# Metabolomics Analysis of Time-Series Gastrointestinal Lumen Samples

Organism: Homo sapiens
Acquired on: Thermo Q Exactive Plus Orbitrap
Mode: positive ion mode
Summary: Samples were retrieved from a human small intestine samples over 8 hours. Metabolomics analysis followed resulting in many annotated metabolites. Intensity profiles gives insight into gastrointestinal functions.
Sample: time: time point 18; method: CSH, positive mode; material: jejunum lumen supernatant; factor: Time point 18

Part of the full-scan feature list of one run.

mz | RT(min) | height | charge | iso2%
167.0347 | 7.74 | 9.8e4 | - | -
214.1062 | 7.75 | 3.8e5 | - | -
150.0273 | 7.75 | 1.9e5 | - | -
670.6136 | 7.75 | 1.3e5 | - | -
214.0302 | 7.77 | 5.0e5 | 1 | -
140.9974 | 7.77 | 9.4e4 | - | -
215.1058 | 7.78 | 1.1e5 | - | -
198.1355 | 7.78 | 9.3e4 | - | -
644.5979 | 7.78 | 3.4e5 | 1 | -
209.2021 | 7.78 | 1.3e5 | - | -
197.1682 | 7.78 | 1.1e5 | - | -
622.6157 | 7.79 | 1.9e5 | 1 | -
310.2388 | 7.81 | 9.4e4 | - | -
614.5532 | 7.82 | 4.2e5 | 1 | -
684.6312 | 7.82 | 2.0e5 | - | -
195.1866 | 7.82 | 1.4e5 | - | -
196.2221 | 7.82 | 9.6e4 | - | -
199.1837 | 7.82 | 9.1e4 | - | -
214.1456 | 7.83 | 6.4e5 | - | -
214.0307 | 7.83 | 6.0e5 | - | -
214.1096 | 7.83 | 2.9e5 | - | -
214.0680 | 7.83 | 2.1e5 | - | -
214.1164 | 7.83 | 1.7e5 | - | -
1010.7897 | 7.83 | 1.1e5 | - | -
642.5854 | 7.84 | 5.1e5 | - | -
635.4823 | 7.84 | 3.2e5 | - | -
621.5154 | 7.84 | 1.7e5 | - | -
685.6345 | 7.84 | 1.1e5 | - | -
449.1557 | 7.84 | 1.1e5 | - | -
170.0277 | 7.84 | 1.0e5 | - | -
142.0044 | 7.85 | 4.1e5 | - | -
341.3178 | 7.85 | 1.8e5 | - | -
214.0611 | 7.85 | 1.0e5 | - | -
135.1021 | 7.85 | 5.1e5 | - | -
228.2335 | 7.85 | 1.0e5 | - | -
643.5881 | 7.86 | 2.1e5 | - | -
698.6471 | 7.87 | 2.0e5 | 1 | -
773.2778 | 7.87 | 1.8e5 | 1 | -
636.4861 | 7.87 | 1.6e5 | - | -
1009.7870 | 7.87 | 1.4e5 | - | -
291.2442 | 7.87 | 1.2e5 | - | -
679.5662 | 7.87 | 1.2e5 | - | -
663.4564 | 7.87 | 9.6e4 | - | -
772.2771 | 7.88 | 2.1e5 | - | -
217.0985 | 7.88 | 9.7e4 | - | -
350.2318 | 7.88 | 9.4e4 | - | -
434.0185 | 7.88 | 9.1e4 | - | -
198.1965 | 7.89 | 1.5e5 | - | -
198.2367 | 7.89 | 9.7e4 | - | -
232.1151 | 7.90 | 1.0e5 | - | -
431.2401 | 7.91 | 1.1e5 | - | -
481.2556 | 7.91 | 9.5e4 | - | -
769.4534 | 7.93 | 1.2e5 | 1 | -
125.9867 | 7.93 | 1.1e5 | - | -
196.1811 | 7.94 | 1.6e5 | - | -
198.1968 | 7.94 | 1.4e5 | - | -
360.3252 | 7.94 | 1.1e5 | - | -
213.2292 | 7.95 | 1.7e5 | - | -
214.9574 | 7.95 | 1.6e5 | - | -
140.9975 | 7.95 | 1.1e5 | - | -
157.9913 | 7.95 | 9.2e4 | - | -
196.1214 | 7.95 | 9.1e4 | - | -
159.0272 | 7.95 | 1.4e5 | - | -
187.1270 | 7.96 | 1.1e5 | - | -
399.3963 | 7.96 | 9.7e4 | - | -
125.1078 | 7.97 | 5.0e5 | - | -
378.2994 | 7.97 | 1.3e5 | - | -
232.1150 | 7.98 | 1.1e5 | - | -
234.1161 | 7.98 | 1.0e5 | - | -
180.1026 | 7.98 | 1.2e5 | - | -
626.3510 | 7.98 | 1.2e5 | - | -
401.3753 | 7.99 | 1.0e5 | - | -
158.0635 | 8.00 | 9.8e4 | - | -
214.1131 | 8.01 | 2.0e5 | - | -
158.0202 | 8.02 | 1.0e5 | - | -
214.1439 | 8.03 | 3.5e5 | - | -
656.5854 | 8.03 | 1.3e5 | - | -
381.2997 | 8.03 | 1.1e5 | - | -
138.1283 | 8.04 | 1.5e5 | - | -
661.5411 | 8.04 | 1.5e5 | - | -
187.1270 | 8.04 | 9.8e4 | - | -
156.1390 | 8.04 | 9.1e4 | - | -
198.1969 | 8.05 | 1.4e5 | - | -
160.0151 | 8.05 | 9.8e4 | - | -
658.6135 | 8.08 | 2.5e5 | 1 | -
196.1806 | 8.08 | 1.6e5 | - | -
786.8443 | 8.08 | 1.5e5 | - | -
636.6318 | 8.08 | 1.3e5 | - | -
140.0688 | 8.08 | 1.3e5 | - | -
760.8240 | 8.08 | 1.1e5 | - | -
336.2314 | 8.08 | 9.2e4 | - | -
297.2632 | 8.09 | 1.3e5 | - | -
213.1919 | 8.09 | 9.2e4 | - | -
626.3510 | 8.10 | 1.5e5 | - | -
310.2388 | 8.10 | 9.2e4 | - | -
534.4535 | 8.10 | 9.2e4 | - | -
214.1505 | 8.11 | 5.4e5 | - | -
907.2632 | 8.11 | 1.2e5 | - | -
284.9114 | 8.11 | 1.4e5 | - | -
159.0272 | 8.12 | 1.5e5 | - | -
906.2622 | 8.13 | 1.9e5 | - | -
908.2626 | 8.13 | 1.3e5 | - | -
198.1970 | 8.14 | 1.6e5 | - | -
414.8697 | 8.14 | 1.3e5 | - | -
197.1682 | 8.14 | 1.3e5 | - | -
337.2555 | 8.14 | 1.1e5 | - | -
480.8429 | 8.14 | 9.5e4 | - | -
140.9978 | 8.15 | 1.1e5 | - | -
181.1705 | 8.15 | 1.0e5 | - | -
196.1599 | 8.16 | 1.7e5 | - | -
649.5190 | 8.17 | 1.4e5 | - | -
369.3520 | 8.17 | 1.2e5 | - | -
805.5529 | 8.17 | 1.2e5 | - | -
490.8711 | 8.17 | 1.1e5 | - | -
214.1096 | 8.18 | 3.3e5 | - | -
397.3804 | 8.18 | 1.4e5 | - | -
158.0353 | 8.18 | 1.3e5 | - | -
125.1078 | 8.19 | 4.3e5 | - | -
214.1435 | 8.19 | 2.5e5 | - | -
196.1216 | 8.19 | 1.0e5 | - | -
183.1946 | 8.20 | 9.6e4 | - | -
257.1692 | 8.20 | 9.2e4 | - | -
339.3465 | 8.20 | 1.1e5 | - | -
363.9315 | 8.20 | 9.4e4 | - | -
213.2291 | 8.22 | 1.8e5 | - | -
214.9572 | 8.22 | 1.7e5 | - | -
215.1058 | 8.22 | 1.1e5 | - | -
196.1808 | 8.23 | 1.7e5 | - | -
157.0841 | 8.23 | 9.9e4 | - | -
228.1971 | 8.23 | 1.0e5 | - | -
214.1185 | 8.24 | 1.5e5 | - | -
135.1021 | 8.25 | 6.0e5 | - | -
214.0355 | 8.25 | 5.9e5 | - | -
196.2211 | 8.25 | 1.1e5 | - | -
416.3750 | 8.26 | 1.0e5 | - | -
196.1192 | 8.27 | 1.2e5 | - | -
312.2547 | 8.27 | 9.3e4 | - | -
647.5613 | 8.28 | 4.3e5 | 1 | -
663.5347 | 8.28 | 9.7e4 | - | -
356.9108 | 8.29 | 3.1e5 | - | -
214.1446 | 8.31 | 5.0e5 | - | -
321.2607 | 8.31 | 1.3e5 | - | -
354.8959 | 8.32 | 1.7e5 | - | -
180.1027 | 8.32 | 1.3e5 | - | -
172.1339 | 8.32 | 1.1e5 | - | -
492.8865 | 8.32 | 9.1e4 | - | -
215.0361 | 8.32 | 9.0e4 | - | -
478.8456 | 8.33 | 1.6e5 | - | -
385.3804 | 8.33 | 1.1e5 | - | -
140.9976 | 8.33 | 1.1e5 | - | -
198.1775 | 8.34 | 3.1e5 | - | -
213.2284 | 8.34 | 1.7e5 | - | -
214.9578 | 8.34 | 1.6e5 | - | -
214.0714 | 8.35 | 3.4e5 | - | -
214.1129 | 8.36 | 1.6e5 | - | -
342.8701 | 8.36 | 1.2e5 | - | -
480.8426 | 8.36 | 9.7e4 | - | -
237.0767 | 8.37 | 1.7e5 | - | -
626.3509 | 8.37 | 1.4e5 | - | -
524.8458 | 8.38 | 1.2e5 | - | -
760.8250 | 8.38 | 9.2e4 | - | -
214.0362 | 8.39 | 5.4e5 | - | -
672.6292 | 8.39 | 1.5e5 | 1 | -
644.8508 | 8.39 | 1.1e5 | - | -
352.2474 | 8.39 | 1.5e5 | - | -
292.2269 | 8.39 | 1.0e5 | - | -
196.1601 | 8.40 | 1.7e5 | - | -
257.1693 | 8.40 | 9.4e4 | - | -
196.1623 | 8.42 | 1.5e5 | - | -
155.1549 | 8.42 | 9.6e4 | - | -
213.1919 | 8.42 | 9.2e4 | - | -
241.2230 | 8.42 | 9.1e4 | - | -
214.0302 | 8.42 | 4.7e5 | - | -
196.2195 | 8.42 | 1.1e5 | - | -
431.2400 | 8.43 | 1.2e5 | - | -
566.8908 | 8.43 | 9.3e4 | - | -
220.1686 | 8.45 | 9.6e4 | - | -
214.0563 | 8.45 | 9.4e4 | - | -
350.2555 | 8.45 | 1.5e5 | - | -
196.1196 | 8.46 | 1.0e5 | - | -
196.1809 | 8.48 | 1.8e5 | - | -
294.2441 | 8.48 | 1.7e5 | - | -
214.1168 | 8.48 | 1.6e5 | - | -
312.2549 | 8.48 | 1.1e5 | - | -
214.1508 | 8.49 | 5.6e5 | - | -
913.7496 | 8.50 | 1.8e5 | 1 | -
214.0367 | 8.51 | 4.2e5 | - | -
159.0272 | 8.51 | 1.4e5 | - | -
224.2016 | 8.52 | 2.1e5 | - | -
885.7187 | 8.52 | 1.1e5 | - | -
214.9577 | 8.53 | 2.2e5 | - | -
213.2287 | 8.53 | 2.1e5 | - | -
602.8624 | 8.53 | 1.3e5 | - | -
196.2219 | 8.54 | 1.1e5 | - | -
214.0748 | 8.55 | 6.3e5 | - | -
469.3309 | 8.56 | 1.4e5 | - | -
140.9978 | 8.56 | 1.2e5 | - | -
566.8911 | 8.57 | 1.2e5 | - | -
140.0688 | 8.57 | 1.1e5 | - | -
198.1344 | 8.57 | 9.6e4 | - | -
